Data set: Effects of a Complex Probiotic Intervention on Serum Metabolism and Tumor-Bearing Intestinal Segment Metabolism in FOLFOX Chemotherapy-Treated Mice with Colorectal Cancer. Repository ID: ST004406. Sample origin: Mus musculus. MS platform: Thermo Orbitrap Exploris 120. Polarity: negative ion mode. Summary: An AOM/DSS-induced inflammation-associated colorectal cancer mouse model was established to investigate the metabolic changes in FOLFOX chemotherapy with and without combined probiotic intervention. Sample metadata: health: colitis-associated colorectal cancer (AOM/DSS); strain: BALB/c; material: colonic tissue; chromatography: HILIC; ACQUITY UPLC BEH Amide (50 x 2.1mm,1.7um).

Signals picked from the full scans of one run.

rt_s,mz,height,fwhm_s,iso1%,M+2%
45,340.079,3.3e5,8,-,-
45,286.092,2.8e5,7,-,-
45,870.578,2.5e5,7,-,-
45,276.036,2.4e5,7,-,-
45,296.991,2.4e5,10,-,-
45,872.598,1.9e5,6,-,-
45,315.082,1.9e5,3,-,-
45,439.231,1.8e5,3,-,-
45,190.050,1.6e5,24,-,-
45,416.155,1.5e5,3,-,-
45,253.013,1.1e5,11,-,-
45,354.081,1.1e5,10,-,-
45,896.600,1.0e5,4,-,-
45,160.025,9.6e4,7,-,-
45,90.018,9.3e4,4,-,-
45,135.045,7.9e5,5,-,-
45,314.017,3.0e5,12,-,-
45,433.217,3.0e5,3,-,-
45,112.003,2.4e5,31,-,-
45,326.087,2.1e5,3,-,-
45,947.596,1.7e5,7,-,-
45,906.535,1.6e5,11,-,-
45,217.047,1.6e5,3,-,-
45,93.973,9.6e4,7,-,-
46,249.062,6.4e5,5,-,-
46,844.565,5.4e5,6,-,-
46,260.040,1.9e5,5,-,-
46,868.566,1.5e5,4,-,-
46,933.583,1.3e5,9,-,-
46,166.062,1.2e5,26,-,-
46,668.303,1.0e5,17,-,-
46,78.918,9.1e4,23,-,-
46,118.014,7.7e5,21,-,-
46,250.056,5.6e5,15,-,-
46,187.133,4.5e5,4,-,-
46,197.006,3.6e5,7,-,-
46,170.996,2.3e5,4,-,-
46,320.097,1.5e5,11,-,-
46,312.986,1.4e5,14,-,-
46,379.014,1.0e5,7,-,-
46,159.056,1.0e5,15,-,-
46,280.066,1.0e5,7,-,-
46,229.012,1.0e5,8,-,-
46,484.216,9.6e4,5,-,-
46,342.076,9.3e4,5,-,-
47,169.011,7.2e5,10,-,-
47,211.133,6.8e5,3,-,-
47,87.011,4.6e5,8,-,-
47,254.067,3.6e5,23,-,-
47,513.200,3.5e5,7,28,-
47,172.024,3.0e5,10,-,-
47,162.040,2.5e5,17,-,-
47,184.985,2.3e5,8,-,-
47,187.959,2.1e5,10,-,-
47,244.997,1.8e5,7,-,-
47,247.984,1.7e5,5,-,-
47,127.001,1.7e5,9,-,-
47,212.980,1.6e5,6,-,-
47,897.559,1.6e5,6,-,-
47,443.096,1.4e5,5,-,-
47,425.085,1.4e5,8,-,-
47,327.997,1.4e5,7,-,-
47,895.549,1.3e5,7,-,-
47,450.205,1.3e5,6,-,-
47,329.028,1.2e5,6,-,-
47,229.019,1.2e5,5,-,-
47,355.065,1.1e5,17,-,-
47,96.976,1.1e5,3,-,-
47,209.988,1.0e5,8,-,-
47,154.014,9.8e4,5,-,-
47,92.025,9.5e4,15,-,-
47,701.314,9.2e4,4,-,-
48,130.014,5.1e5,22,-,-
48,171.986,3.5e5,13,-,-
48,316.006,2.0e5,10,-,-
48,582.326,2.0e5,4,-,-
48,164.035,1.7e5,13,-,-
48,479.299,1.5e5,3,-,-
48,287.007,1.3e5,7,-,-
48,138.986,1.2e5,5,-,-
48,321.081,1.0e5,5,-,-
48,80.965,2.9e5,10,-,-
48,300.032,2.3e5,9,-,-
48,622.265,2.2e5,7,-,-
48,348.028,1.7e5,12,-,-
48,583.307,1.4e5,3,-,-
48,112.012,1.1e5,21,-,-
49,382.061,5.9e5,15,15,-
49,222.963,3.3e5,18,-,-
49,674.314,3.0e5,9,-,-
49,330.012,2.7e5,9,-,-
49,238.937,1.6e5,17,-,-
49,671.301,1.6e5,16,-,-
49,283.005,1.3e5,9,-,-
49,298.962,1.2e5,7,-,-
49,370.230,1.2e5,21,-,-
49,137.993,1.1e5,3,-,-
49,94.029,9.6e4,13,-,-
50,497.287,1.1e6,24,-,-
50,183.015,1.1e6,17,-,-
